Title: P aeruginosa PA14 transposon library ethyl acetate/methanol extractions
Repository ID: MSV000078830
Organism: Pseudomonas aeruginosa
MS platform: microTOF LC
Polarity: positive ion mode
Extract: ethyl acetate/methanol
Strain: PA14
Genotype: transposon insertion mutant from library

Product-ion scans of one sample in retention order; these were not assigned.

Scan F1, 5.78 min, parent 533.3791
69.075 8
83.087 9
97.070 11
107.086 8
109.104 6
111.107 6
121.101 17
135.119 21
153.128 93
154.135 14
163.148 59
164.152 10
171.139 40
181.159 100
182.164 28
199.171 43
200.173 9
217.178 6

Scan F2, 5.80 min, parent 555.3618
169.049 10
187.059 7
211.132 45
212.134 4
239.160 16
240.161 5
263.038 3
286.177 7
357.187 67
358.191 9
359.196 6
385.216 28
386.214 6
409.292 100
410.298 18
411.297 8
515.746 3
553.341 5

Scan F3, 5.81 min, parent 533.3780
71.048 6
81.076 6
83.085 14
93.070 13
95.087 5
107.088 10
109.105 9
115.078 8
125.098 10
135.117 21
153.129 65
163.149 60
164.151 8
171.138 44
172.145 7
181.160 100
182.164 9
199.169 28

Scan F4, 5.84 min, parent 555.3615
100.027 7
159.072 8
169.047 7
183.179 8
187.064 9
211.133 61
212.128 12
239.162 8
242.144 9
256.127 7
270.188 14
312.876 8
357.191 51
358.197 10
385.223 18
409.290 100
410.292 26
500.018 7

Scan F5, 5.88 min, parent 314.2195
119.075 6
146.061 48
159.072 11
160.071 8
172.078 22
174.059 12
175.066 100
176.068 9
183.072 7
184.078 9
186.056 29
187.056 8
188.072 32
200.103 7
215.084 8
216.104 9
258.233 6
260.162 7

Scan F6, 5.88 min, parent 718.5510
81.070 7
112.080 10
125.139 8
221.232 8
265.255 9
266.263 22
280.269 6
282.276 17
313.277 10
339.298 6
365.230 7
422.181 6
456.170 9
575.505 29
576.503 7
577.523 100
578.520 27
579.526 6

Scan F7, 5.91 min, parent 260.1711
119.048 7
121.052 5
130.071 11
133.057 5
146.060 31
147.069 24
148.076 7
161.080 7
162.044 5
174.057 5
175.063 100
176.070 14
186.059 29
188.070 16
189.075 5
234.938 5
242.154 6
258.154 14

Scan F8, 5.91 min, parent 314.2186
82.078 8
104.058 8
130.071 8
132.048 6
146.068 6
147.067 6
154.064 7
160.079 6
174.055 12
175.065 56
176.065 28
186.055 31
188.072 48
189.068 17
203.117 8
216.114 7
312.202 14
314.215 100

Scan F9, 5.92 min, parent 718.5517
83.085 9
85.031 8
97.104 9
121.094 9
151.151 8
239.243 15
247.239 8
265.255 38
308.291 18
327.278 8
339.295 9
378.333 8
429.270 8
575.510 28
576.500 12
577.524 100
578.526 40
579.517 9

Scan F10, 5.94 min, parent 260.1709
146.059 27
147.069 21
158.061 9
159.077 6
162.052 8
163.068 5
172.090 5
173.082 6
174.056 7
175.065 100
176.069 21
186.060 30
188.068 15
188.147 5
190.075 6
198.084 8
202.087 5
258.155 18

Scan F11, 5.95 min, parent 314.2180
118.072 15
132.085 14
146.065 14
147.070 20
159.076 10
172.083 16
174.056 30
175.062 100
176.067 28
186.063 23
188.071 49
189.079 11
198.084 10
200.072 12
203.094 16
216.108 25
227.014 14
312.202 19

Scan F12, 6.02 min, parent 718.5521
83.091 9
95.092 9
97.104 10
113.101 11
137.135 8
165.159 21
221.222 8
265.250 20
281.269 9
308.295 33
313.257 8
328.282 8
339.290 8
575.501 33
576.513 15
577.518 100
578.517 44
579.535 23

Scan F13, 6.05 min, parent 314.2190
146.064 31
147.072 12
162.061 10
172.082 12
174.049 16
175.062 76
176.072 25
184.076 11
186.056 27
188.069 100
189.079 25
192.084 9
199.090 9
200.072 18
274.184 9
297.323 10
303.122 14
312.190 30

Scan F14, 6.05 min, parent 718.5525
67.056 7
137.135 6
149.138 9
239.236 6
240.242 6
247.239 6
265.258 15
280.265 7
283.290 7
284.283 5
309.298 9
313.270 6
418.274 6
575.504 10
576.499 12
577.521 100
578.519 31
579.535 7

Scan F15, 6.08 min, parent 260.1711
118.069 6
130.069 8
146.061 13
147.069 28
148.078 5
159.066 6
162.068 6
174.058 10
175.065 100
176.072 18
186.058 46
187.064 11
188.072 14
189.086 10
190.081 7
200.071 14
202.088 6
234.947 7

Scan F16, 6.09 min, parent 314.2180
119.075 6
146.064 9
147.067 27
162.055 6
164.062 8
167.015 7
173.082 15
174.060 15
175.062 12
176.072 6
177.071 6
186.059 11
188.073 18
189.080 28
200.065 6
296.323 9
312.205 14
314.214 100

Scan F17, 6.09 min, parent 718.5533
83.088 8
95.088 10
111.117 8
151.150 17
181.148 10
185.177 9
239.236 13
265.254 37
280.260 7
308.292 10
313.272 7
314.275 8
321.282 15
454.301 8
575.507 29
577.516 100
578.520 52
579.543 23

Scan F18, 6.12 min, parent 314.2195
118.069 16
145.053 19
146.055 41
159.103 20
162.084 13
162.978 18
174.054 69
174.123 13
175.063 100
176.075 12
177.071 11
186.061 18
188.068 42
189.074 47
190.066 11
215.102 13
216.103 45
312.189 14

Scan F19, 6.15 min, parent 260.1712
97.066 5
107.050 8
133.053 7
134.070 6
146.062 15
147.067 29
159.065 20
162.052 6
174.052 7
175.063 100
176.067 20
186.056 21
187.083 6
188.071 29
198.093 6
245.268 7
253.938 8
258.149 14

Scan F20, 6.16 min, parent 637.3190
83.045 11
148.117 12
227.042 18
313.270 13
337.023 75
338.024 11
393.090 36
394.086 22
429.295 12
450.158 13
469.119 15
495.410 11
522.134 16
525.178 37
526.174 13
581.242 100
582.241 40
612.438 11

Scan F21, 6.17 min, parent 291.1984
132.085 8
147.061 8
149.065 7
158.060 11
172.085 11
173.082 5
175.064 36
176.072 44
185.081 14
187.064 7
189.102 9
210.084 8
263.110 5
269.172 7
276.171 7
288.197 74
289.200 100

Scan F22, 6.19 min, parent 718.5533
85.102 7
95.086 10
111.117 6
189.145 9
191.184 6
201.173 6
265.257 23
304.265 7
309.300 6
313.270 8
435.086 6
482.654 7
575.508 22
575.655 7
576.505 6
577.518 100
578.522 30
579.511 15

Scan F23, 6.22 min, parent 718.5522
81.070 7
99.086 5
135.127 6
149.135 12
239.235 8
247.212 7
282.289 10
288.790 6
303.132 8
308.299 5
313.280 8
314.275 8
339.297 5
575.509 14
576.506 17
577.520 100
578.527 31
579.549 5

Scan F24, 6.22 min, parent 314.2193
120.079 15
146.061 25
147.068 14
159.069 12
165.167 20
172.069 15
174.060 15
175.062 100
176.072 17
186.050 16
188.067 74
189.074 13
200.062 14
202.087 24
212.223 16
213.079 13
214.085 16
312.194 19

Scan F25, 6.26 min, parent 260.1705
128.058 6
131.068 5
133.061 5
146.059 18
147.073 26
148.067 6
157.053 6
159.064 4
160.075 5
162.060 4
172.077 4
174.056 4
175.063 100
186.055 17
188.076 18
189.076 6
204.085 5
230.117 4

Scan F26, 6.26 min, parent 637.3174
105.068 8
147.119 19
157.069 6
163.017 13
337.022 44
338.029 11
377.276 6
393.085 43
394.088 11
395.100 12
469.118 12
525.174 46
526.202 7
527.186 7
581.241 100
582.243 50
583.272 9
637.315 11

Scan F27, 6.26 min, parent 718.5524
81.076 9
85.102 5
96.095 5
97.100 4
109.106 8
121.108 6
239.236 4
247.248 5
265.254 18
280.264 7
282.285 26
308.281 5
339.292 7
575.494 15
576.512 16
577.518 100
578.525 38
579.528 12

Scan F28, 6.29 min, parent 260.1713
92.059 5
146.057 12
147.069 24
148.078 5
158.060 6
175.063 100
175.995 5
176.069 24
185.923 6
186.058 20
187.055 5
188.073 26
189.074 7
194.094 7
200.071 5
201.073 6
202.087 5
258.150 6

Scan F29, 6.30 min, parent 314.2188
134.055 25
146.055 34
159.068 29
160.078 32
167.089 25
172.077 31
173.090 20
174.050 28
175.065 100
176.063 25
186.054 27
187.090 23
188.069 99
198.820 26
212.065 33
225.116 30
304.187 25
312.354 65

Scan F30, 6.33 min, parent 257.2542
146.092 13
175.060 100
176.105 10
186.057 74
187.063 12
188.081 11
189.074 11
198.092 11
200.071 10
202.095 15
214.075 19

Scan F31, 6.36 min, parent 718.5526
121.107 5
137.135 4
184.068 4
239.234 8
240.239 5
265.254 15
308.294 12
313.274 10
322.279 4
339.295 5
340.294 5
385.190 4
575.502 26
576.502 13
577.518 100
578.522 34
579.522 11
580.531 4

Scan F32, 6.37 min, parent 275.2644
130.041 25
133.053 39
146.065 25
147.064 31
168.078 19
170.068 20
175.060 100
176.068 35
184.076 31
188.072 33
202.082 16
216.094 25
258.149 23
270.176 26

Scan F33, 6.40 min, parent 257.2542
133.053 10
144.057 10
146.056 20
147.068 24
150.133 12
159.072 10
172.077 18
174.888 6
175.061 100
176.072 13
184.077 8
186.057 69
187.059 13
188.067 31
189.081 14
200.088 10

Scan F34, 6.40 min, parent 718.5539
81.076 4
82.072 6
84.093 6
121.101 4
237.215 5
239.240 16
247.241 5
265.251 7
280.256 6
282.273 10
313.272 8
339.283 7
393.239 4
575.501 19
576.514 20
577.520 100
578.522 40
579.520 9

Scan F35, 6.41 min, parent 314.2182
72.083 14
121.101 19
130.071 15
133.046 15
146.061 16
147.068 28
158.061 18
172.076 23
174.051 25
175.064 100
186.045 15
188.070 54
189.083 18
198.084 16
200.071 15
217.107 14
312.198 43
312.357 15

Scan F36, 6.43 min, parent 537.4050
102.013 29
135.120 78
163.141 63
177.164 43
193.074 57
217.117 54
223.102 29
247.246 51
257.244 72
258.232 37
265.252 100
286.185 62
311.040 45
314.207 46
436.229 32
491.445 31
496.279 51
497.304 38

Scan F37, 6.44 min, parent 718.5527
95.086 7
109.101 4
111.117 5
237.222 5
239.238 12
247.238 8
265.254 11
282.279 13
308.297 10
309.306 5
311.253 6
313.275 12
339.288 7
575.500 30
576.505 14
577.516 100
578.523 45
579.530 6

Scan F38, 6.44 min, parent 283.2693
130.070 5
146.061 14
147.071 6
159.072 5
163.157 5
170.043 5
172.069 7
175.064 32
176.070 5
182.059 6
183.058 5
186.054 100
188.071 7
197.083 5
200.071 14
209.115 6
214.079 5
225.145 7

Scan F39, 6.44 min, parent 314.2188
92.059 20
144.050 25
146.061 18
159.072 39
162.060 18
174.059 33
175.064 100
176.069 29
187.056 18
188.073 85
196.079 30
198.093 26
212.112 18
227.100 20
229.237 19
268.179 23
287.221 17
296.325 24

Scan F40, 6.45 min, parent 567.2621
109.104 6
122.113 6
167.138 6
184.065 8
247.238 9
265.254 24
266.064 15
266.272 8
284.171 6
294.059 100
295.068 15
296.060 6
297.059 7
311.293 8
312.086 10
355.164 7
368.354 17
549.307 6

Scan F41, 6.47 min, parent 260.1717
118.062 9
132.041 6
146.060 23
147.068 40
151.919 7
159.073 14
160.078 8
162.060 6
175.064 100
176.068 36
186.055 61
188.073 21
189.077 25
190.078 6
200.113 8
202.096 7
214.125 7
258.146 16

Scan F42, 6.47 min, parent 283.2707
81.070 8
132.063 8
143.080 8
146.059 18
149.133 8
150.133 11
153.123 8
160.078 8
161.047 8
174.054 29
175.065 45
186.056 100
188.067 18
189.083 9
199.090 10
200.067 15
214.089 9
256.177 10

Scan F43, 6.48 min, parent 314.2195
67.982 13
146.062 53
147.088 14
172.077 24
174.052 19
175.062 100
176.066 34
186.065 21
188.076 45
189.070 10
191.087 10
192.066 10
200.071 8
201.073 20
230.122 7
255.148 15
296.345 12
312.199 26

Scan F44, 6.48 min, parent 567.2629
102.090 7
149.131 7
152.147 8
159.072 8
177.139 6
206.194 7
265.252 16
266.062 9
284.194 7
286.181 7
287.178 7
294.060 100
295.068 7
311.297 18
368.354 13
369.357 10
412.181 7
521.159 8

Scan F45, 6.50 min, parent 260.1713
104.051 5
133.046 5
146.061 45
147.070 20
158.061 5
159.065 9
160.078 5
162.060 14
174.053 9
175.062 100
176.063 27
177.063 6
184.077 5
186.060 28
187.064 5
188.072 31
189.075 16
258.147 8

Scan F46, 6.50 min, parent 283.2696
93.070 8
97.092 8
107.083 17
111.081 11
147.065 10
149.132 13
151.056 13
168.079 9
174.051 14
175.063 44
184.077 10
186.056 100
189.071 14
200.078 17
201.073 9
202.091 12
226.105 9
258.181 9

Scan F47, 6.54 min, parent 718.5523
69.074 3
95.095 4
109.097 4
123.115 6
127.107 4
239.240 9
247.248 7
265.251 5
280.264 3
282.279 9
308.296 6
313.277 7
360.311 4
575.505 17
576.499 10
577.522 100
578.526 28
579.525 10

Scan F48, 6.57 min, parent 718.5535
83.085 5
95.088 6
97.102 5
208.093 6
239.234 15
240.220 5
265.250 11
280.262 11
282.283 10
308.299 5
313.279 12
339.285 9
551.494 5
575.501 23
576.506 10
577.516 100
578.518 28
579.525 12

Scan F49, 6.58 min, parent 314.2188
146.061 68
147.055 24
156.079 15
158.060 21
174.056 36
175.063 100
184.084 25
186.058 21
188.074 65
189.083 37
195.081 17
198.083 22
202.087 24
213.125 16
230.135 17
296.202 17
296.334 20
312.191 34

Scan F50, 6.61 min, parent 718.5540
95.085 11
97.103 12
121.107 8
123.124 5
165.158 4
184.068 5
239.235 5
265.249 5
282.281 14
313.276 15
339.295 5
355.823 4
575.500 29
576.512 9
577.517 100
578.520 39
579.523 8
716.456 4

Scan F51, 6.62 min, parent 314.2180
146.063 63
148.039 19
159.066 26
161.047 19
172.076 16
174.056 22
175.060 100
176.062 19
186.058 36
187.046 25
188.065 47
198.088 22
213.078 15
268.210 20
285.215 19
312.197 19
312.362 14

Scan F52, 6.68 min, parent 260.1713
117.060 5
130.071 8
133.046 6
134.063 6
146.061 21
147.070 32
159.068 11
174.061 6
175.064 100
176.072 18
186.061 12
188.067 30
189.083 13
190.081 10
202.087 5
238.222 5
243.126 5
258.146 18

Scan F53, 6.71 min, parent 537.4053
258.154 100
259.144 66
260.161 71
264.279 63
270.208 60
327.196 66
369.210 69
370.203 60

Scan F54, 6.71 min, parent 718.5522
95.088 7
121.111 6
149.131 12
155.014 8
239.241 19
248.241 6
265.260 11
282.281 13
308.298 12
313.274 9
407.133 6
575.502 28
576.503 23
577.515 100
578.528 64
579.516 10
701.930 7
716.971 8

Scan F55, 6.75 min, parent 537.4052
154.126 23
172.077 23
260.169 64
289.104 21
353.088 24
369.206 100
392.190 21
514.558 38

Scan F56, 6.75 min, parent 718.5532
135.112 8
142.128 6
239.235 15
247.243 6
265.252 21
266.259 6
282.281 7
309.288 5
313.271 5
501.985 7
554.638 6
575.496 21
576.508 8
577.517 100
578.514 28
579.530 17
580.542 5
654.136 6

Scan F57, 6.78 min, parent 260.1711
146.063 15
147.065 20
148.076 6
149.073 7
158.060 6
159.073 14
172.077 5
174.047 5
175.064 100
176.063 15
177.075 5
186.059 25
188.071 34
189.080 9
200.098 5
202.087 5
203.084 5
258.151 28

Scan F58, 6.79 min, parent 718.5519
83.085 7
97.102 14
123.115 8
221.231 9
239.234 9
247.233 6
260.171 6
265.252 11
282.283 23
284.280 7
308.294 15
315.179 6
339.282 10
575.507 22
576.487 11
577.519 100
578.515 57
579.530 11

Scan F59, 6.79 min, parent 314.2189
68.061 31
132.040 23
144.042 38
146.058 54
154.063 23
158.060 21
159.068 22
160.070 23
162.060 31
175.064 100
176.071 65
177.079 27
186.057 45
188.073 21
200.071 33
240.104 26
284.183 21
312.197 26

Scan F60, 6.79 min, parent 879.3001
116.054 7
121.100 1
128.149 2
172.116 25
173.117 1
229.266 1
260.161 1
286.038 6
288.041 3
367.143 2
368.353 2
471.103 100
472.103 22
473.100 44
474.102 6
475.101 3
537.391 2

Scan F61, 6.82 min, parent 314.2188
146.053 19
159.072 22
172.077 18
174.055 19
175.062 100
185.081 16
186.045 18
187.064 13
188.071 74
197.053 12
200.080 17
202.087 18
244.141 13
296.191 15
298.224 12
312.187 20

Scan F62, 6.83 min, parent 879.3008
116.054 9
118.048 3
172.116 27
208.078 2
268.020 3
282.113 2
286.039 11
288.037 4
368.357 3
470.202 2
471.106 100
472.106 23
473.104 41
474.102 7
475.084 4
496.715 2
538.411 2
766.525 2

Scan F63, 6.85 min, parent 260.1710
104.051 6
138.152 6
146.064 22
147.069 22
148.074 7
159.069 10
160.078 5
162.053 14
175.063 100
176.067 12
184.077 5
186.082 12
187.083 8
188.072 22
189.076 15
202.087 5
214.112 7
258.144 16

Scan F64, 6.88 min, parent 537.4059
258.154 97
260.165 83
282.146 80
290.200 77
320.144 70
369.039 70
369.200 70
385.129 100
430.299 67
468.241 67
494.332 63
535.366 93

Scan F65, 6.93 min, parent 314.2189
130.070 20
146.063 34
147.071 18
159.063 14
161.063 17
162.052 14
169.088 18
174.061 20
175.064 100
176.072 50
186.053 34
188.077 83
200.099 19
202.086 20
212.065 22
214.103 15
258.149 15
312.372 18

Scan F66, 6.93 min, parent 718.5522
95.085 9
97.097 12
109.104 13
186.123 8
265.259 11
282.274 14
283.281 9
308.288 11
309.299 10
313.281 17
339.287 8
371.147 8
391.004 7
575.501 23
576.512 10
577.517 100
578.523 46
579.530 13

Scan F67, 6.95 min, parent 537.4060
130.157 29
160.070 37
260.169 51
286.184 40
322.977 35
369.202 100
475.801 23
534.332 31

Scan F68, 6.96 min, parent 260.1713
104.057 4
145.061 3
146.061 21
147.069 12
158.077 3
159.072 5
161.052 4
171.066 3
174.052 3
175.063 100
176.068 18
186.056 26
188.006 4
188.072 15
189.079 6
191.097 4
200.094 3
258.150 20

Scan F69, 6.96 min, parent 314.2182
146.061 35
158.052 16
172.068 16
174.056 11
175.061 100
176.068 26
186.053 17
188.070 49
189.074 33
199.098 25
212.071 21
214.099 17
215.092 14
216.105 12
217.116 12
284.129 14
312.193 15
312.322 13

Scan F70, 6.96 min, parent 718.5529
95.084 7
96.089 6
109.104 6
111.123 5
165.166 6
216.060 7
239.225 7
265.248 11
266.263 6
283.291 6
311.298 6
313.272 23
314.274 13
575.510 15
576.513 18
577.514 100
578.519 50
579.539 8

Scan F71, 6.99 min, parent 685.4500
243.178 3
272.205 3
286.188 3
320.203 4
345.065 3
351.078 4
355.227 3
361.041 2
404.098 3
417.103 3
440.183 3
582.716 3
643.293 26
644.307 12
645.290 3
661.306 3
683.452 4
685.441 100

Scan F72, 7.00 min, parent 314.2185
135.099 32
146.064 60
147.073 16
158.062 19
170.061 25
174.061 38
175.065 100
176.070 22
184.079 40
186.059 32
188.072 22
199.064 25
200.154 22
201.090 25
214.086 19
215.095 21
258.142 22
312.359 26

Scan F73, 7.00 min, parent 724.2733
241.204 5
333.045 5
359.050 7
381.070 5
399.114 5
424.071 5
433.119 8
495.258 6
549.229 7
667.218 10
668.202 10
669.213 12
683.238 100
684.243 23
685.233 38
685.444 81
686.248 6
686.444 24

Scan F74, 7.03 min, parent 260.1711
118.064 3
130.065 3
146.061 13
147.070 4
148.076 4
158.075 2
159.075 4
162.057 3
172.084 3
175.066 34
176.070 7
186.063 9
187.077 2
188.075 10
198.105 2
202.090 2
258.146 9
260.170 100
